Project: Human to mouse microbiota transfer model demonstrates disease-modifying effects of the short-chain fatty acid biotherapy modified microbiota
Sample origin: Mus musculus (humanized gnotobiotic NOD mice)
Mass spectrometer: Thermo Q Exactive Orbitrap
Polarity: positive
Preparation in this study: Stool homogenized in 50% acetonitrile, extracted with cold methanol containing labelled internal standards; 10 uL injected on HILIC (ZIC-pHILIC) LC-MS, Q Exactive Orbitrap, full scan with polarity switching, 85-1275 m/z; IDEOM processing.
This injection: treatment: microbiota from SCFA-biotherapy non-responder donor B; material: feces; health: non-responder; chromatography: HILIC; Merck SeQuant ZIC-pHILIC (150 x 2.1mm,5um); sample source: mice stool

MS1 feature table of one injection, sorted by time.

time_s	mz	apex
225	392.254	1.1e6
226	351.231	1.5e6
226	402.286	1.5e6
226	498.283	1.3e6
226	295.192	1.3e6
226	517.302	1.2e6
227	702.408	5.2e6
227	300.290	2.7e6
227	287.222	2.3e6
227	286.275	1.7e6
227	884.415	1.1e6
228	326.233	3.4e6
228	541.266	2.1e6
228	634.353	1.5e6
229	462.260	3.0e6
229	337.213	1.5e6
230	484.269	1.9e6
230	378.238	1.9e6
230	647.510	1.6e6
230	559.312	1.2e6
230	358.270	1.1e6
231	633.353	3.0e6
231	269.175	2.5e6
231	460.244	1.6e6
231	568.342	1.3e6
231	550.341	1.1e6
232	158.154	2.6e6
233	228.196	4.4e6
233	303.230	1.9e6
234	615.340	1.8e6
234	406.233	1.3e6
234	574.401	1.2e6
234	558.400	1.1e6
235	284.295	2.3e6
236	390.321	1.6e6
236	561.292	3.3e6
236	145.123	1.1e6
237	151.097	3.0e6
237	402.203	1.0e6
238	525.272	2.6e6
238	587.306	1.8e6
238	464.313	1.5e6
238	476.273	1.2e6
238	429.306	1.1e6
239	217.108	1.6e6
239	436.244	1.1e6
240	525.377	2.7e6
240	271.228	2.4e6
240	253.217	1.6e6
240	307.264	1.2e6
241	503.287	2.9e6
241	289.238	2.4e6
242	446.233	1.3e6
242	304.285	1.2e6
243	424.282	1.6e6
243	519.283	1.5e6
243	340.259	1.1e6
244	480.312	3.4e6
244	316.321	2.8e6
244	521.338	1.7e6
244	479.259	1.1e6
244	555.315	1.1e6
244	353.209	1.1e6
245	163.133	2.6e6
245	344.258	2.3e6
245	352.223	1.3e6
245	504.370	1.1e6
245	423.362	2.4e6
245	213.149	2.1e6
245	339.253	1.7e6
245	374.230	1.6e6
245	353.232	1.5e6
245	316.155	1.3e6
245	503.337	1.1e6
246	600.321	1.2e6
246	602.315	1.1e6
246	341.211	1.1e6
247	442.377	3.5e6
247	264.181	2.0e6
247	438.299	1.7e6
247	535.309	1.2e6
247	493.238	1.1e6
248	651.362	4.1e6
248	573.294	1.9e6
248	415.291	1.1e6
248	480.346	1.1e6
248	785.403	1.1e6
249	478.293	2.8e6
250	455.297	5.4e6
250	478.256	3.7e6
250	492.235	3.4e6
250	414.231	1.3e6
251	520.336	4.7e6
251	445.234	2.9e6
251	680.519	2.2e6
251	415.214	2.1e6
251	331.247	1.3e6
252	376.224	2.0e6
252	273.183	1.2e6
252	479.297	1.1e6
253	534.301	2.9e6
253	420.294	1.7e6
253	377.232	1.4e6
253	341.269	1.4e6
253	315.194	1.2e6
253	355.248	1.2e6
253	226.181	1.2e6
254	244.191	1.8e6
254	553.294	1.6e6
254	323.259	1.5e6
254	414.260	1.5e6
254	386.218	1.2e6
254	357.264	1.2e6
254	279.172	4.2e6
254	346.259	3.0e6
254	452.277	1.7e6
254	357.206	1.6e6
255	439.357	2.3e6
256	567.319	1.9e6
256	505.267	1.3e6
256	481.317	1.1e6
257	426.262	4.0e6
257	471.347	1.7e6
258	457.368	3.9e6
258	624.447	3.4e6
258	280.263	2.0e6
258	313.177	1.7e6
258	459.383	1.6e6
258	415.219	1.6e6
258	498.346	1.4e6
258	591.305	1.1e6
260	385.214	1.9e6
260	593.332	1.3e6
262	305.187	3.2e6
262	483.334	2.1e6
263	330.240	2.7e6
263	180.102	1.8e6
264	307.203	1.5e6
264	589.324	1.4e6
264	625.451	1.3e6
264	473.363	1.2e6
264	521.298	2.4e6
264	392.218	2.0e6
264	416.247	1.7e6
264	415.215	1.7e6
265	412.270	1.9e6
265	494.323	1.5e6
266	437.302	1.9e6
266	407.205	1.6e6
268	246.190	1.5e6
270	456.332	2.0e6
270	455.351	1.9e6
270	604.307	1.7e6
270	335.222	1.2e6
271	442.245	2.4e6
271	324.218	1.9e6
271	445.300	1.4e6
271	700.424	1.3e6
271	520.368	1.2e6
272	339.193	1.5e6
273	428.265	5.5e6
273	265.155	1.7e6
273	321.146	1.7e6
273	431.219	1.6e6
273	375.274	1.2e6
273	603.303	4.3e6
273	430.281	1.8e6
273	316.224	1.3e6
273	434.302	1.1e6
273	359.279	1.1e6
274	444.296	3.7e6
274	442.282	2.7e6
274	394.229	1.4e6
274	342.240	1.4e6
274	388.270	1.3e6
274	420.294	1.2e6
274	253.071	1.2e6
274	351.216	1.2e6
274	449.284	1.1e6
274	605.315	1.1e6
275	263.142	2.1e6
275	300.202	1.8e6
275	377.290	1.6e6
275	561.330	1.4e6
275	501.322	1.3e6
275	324.192	1.2e6
275	464.241	1.1e6
275	408.241	1.1e6
276	114.092	1.7e6
276	434.181	1.4e6
276	414.155	1.4e6
277	401.208	5.4e6
277	386.254	2.2e6
277	429.269	1.8e6
278	239.150	3.6e6
278	432.166	2.6e6
278	410.291	1.7e6
278	272.113	1.4e6
278	398.229	1.3e6
278	430.316	1.2e6
279	621.314	5.5e6
279	450.176	3.5e6
279	945.507	3.4e6
279	402.286	2.2e6
279	418.262	1.8e6
279	947.514	1.1e6
280	448.281	3.9e6
280	256.176	2.8e6
280	539.345	1.6e6
280	428.301	1.6e6
280	332.182	1.6e6
280	482.257	1.2e6
280	400.270	1.1e6
280	395.299	1.1e6
280	368.218	1.1e6
281	436.270	5.4e6
281	510.328	4.6e6
281	450.296	3.8e6
281	547.309	3.6e6
281	584.366	2.0e6
281	404.265	1.9e6
281	414.252	1.5e6
281	404.210	1.3e6
281	571.306	1.3e6
281	555.341	1.2e6
281	403.254	1.1e6
281	239.164	1.1e6
281	430.226	1.1e6
282	434.257	5.3e6
282	466.292	4.3e6
282	411.238	2.9e6
282	545.292	2.7e6
282	412.239	2.5e6
282	484.303	2.3e6
282	410.224	2.0e6
282	496.306	2.0e6
282	325.201	1.7e6
282	292.213	1.5e6
282	360.238	1.5e6
282	458.276	1.5e6
282	395.243	1.4e6
282	587.343	1.3e6
282	400.234	1.2e6
282	406.225	1.2e6
282	338.173	1.2e6
282	378.248	1.2e6
282	422.220	1.1e6
283	557.301	2.2e6
283	347.244	2.0e6
283	650.340	2.0e6
283	423.274	1.9e6
283	425.240	1.2e6
283	593.325	1.1e6
286	245.227	1.2e6
287	374.328	3.7e6
287	519.355	1.9e6
289	337.274	3.5e6
289	377.267	1.2e6
290	263.237	4.7e6
290	586.342	2.7e6
290	471.348	1.9e6
291	457.368	3.1e6
291	423.363	1.4e6
291	455.353	1.1e6
291	503.337	1.1e6
292	439.358	2.0e6
292	946.510	2.5e6
292	477.272	2.4e6
292	380.219	1.1e6
293	171.113	1.1e6
294	482.330	5.0e6
294	305.187	2.0e6
294	520.365	1.5e6
295	624.447	3.4e6
295	324.218	2.1e6
295	533.330	1.3e6
296	279.171	4.6e6
296	212.096	2.3e6
296	534.342	1.8e6
296	342.240	1.4e6
296	362.209	1.1e6
296	473.363	1.1e6
297	341.171	4.0e6
297	424.307	2.9e6
298	364.188	1.8e6
298	343.187	1.6e6
298	410.254	1.5e6
298	333.207	1.4e6
298	524.260	1.4e6
298	350.208	1.3e6
299	436.270	3.5e6
299	444.261	3.4e6
299	265.155	3.1e6
299	227.129	2.4e6
299	375.216	2.4e6
299	362.171	2.2e6
299	409.222	2.0e6
299	367.211	1.9e6
299	350.174	1.7e6
299	316.224	1.5e6
299	324.192	1.5e6
299	409.198	1.5e6
299	299.161	1.5e6
299	379.187	1.4e6
299	376.187	1.2e6
299	323.199	1.2e6
299	194.118	1.1e6
299	303.135	1.1e6
300	291.196	5.1e6
300	391.210	4.0e6
300	311.222	3.7e6
300	327.218	3.7e6
300	263.142	3.4e6
300	332.182	3.3e6
300	446.276	2.9e6
300	271.166	2.7e6
300	302.209	2.7e6
300	393.227	2.7e6
300	338.173	2.6e6
300	325.177	2.5e6
300	285.182	2.4e6
300	336.192	2.4e6
300	545.293	2.4e6
300	334.178	2.3e6
300	340.188	2.3e6
300	347.243	2.2e6
300	328.223	2.0e6
300	415.221	2.0e6
300	307.191	1.9e6
300	358.198	1.8e6
300	343.212	1.8e6
300	289.178	1.8e6
300	349.200	1.7e6
300	307.167	1.7e6
300	403.254	1.6e6
300	300.203	1.6e6
300	322.177	1.4e6
300	275.162	1.4e6
300	407.238	1.4e6
300	361.222	1.2e6
300	351.192	1.2e6
300	305.150	1.2e6
300	358.223	1.2e6
300	400.270	1.1e6
300	273.170	1.1e6
301	434.257	3.3e6
301	466.292	3.3e6
301	402.249	2.8e6
301	345.228	2.3e6
301	496.306	2.1e6
301	452.241	2.0e6
301	292.213	2.0e6
301	535.277	1.9e6
301	398.229	1.5e6
301	385.220	1.5e6
301	341.194	1.5e6
301	329.232	1.4e6
301	310.177	1.3e6
301	349.259	1.3e6
301	414.251	1.3e6
301	400.234	1.3e6
301	329.172	1.3e6
301	333.157	1.2e6
301	444.212	1.2e6
301	404.174	1.2e6
302	364.271	2.6e6
302	484.304	2.5e6
302	373.199	2.1e6
302	332.219	2.0e6
302	360.238	1.9e6
302	359.229	1.9e6
302	573.325	1.9e6
302	354.203	1.9e6
302	425.241	1.8e6
302	424.205	1.6e6
302	321.182	1.5e6
302	465.234	1.5e6
302	442.197	1.4e6
302	251.165	1.4e6
302	369.227	1.4e6
302	783.365	1.3e6
302	496.236	1.3e6
302	239.164	1.3e6
302	388.187	1.3e6
302	255.160	1.3e6
302	448.240	1.3e6
302	244.202	1.2e6
302	479.251	1.2e6
302	463.212	1.1e6
302	365.194	1.1e6
302	384.213	1.1e6
302	326.174	2.7e6
302	378.249	2.4e6
302	460.256	2.4e6
302	467.251	2.2e6
302	479.214	2.0e6
302	298.177	1.9e6
302	245.139	1.9e6
302	442.317	1.8e6
302	389.171	1.6e6
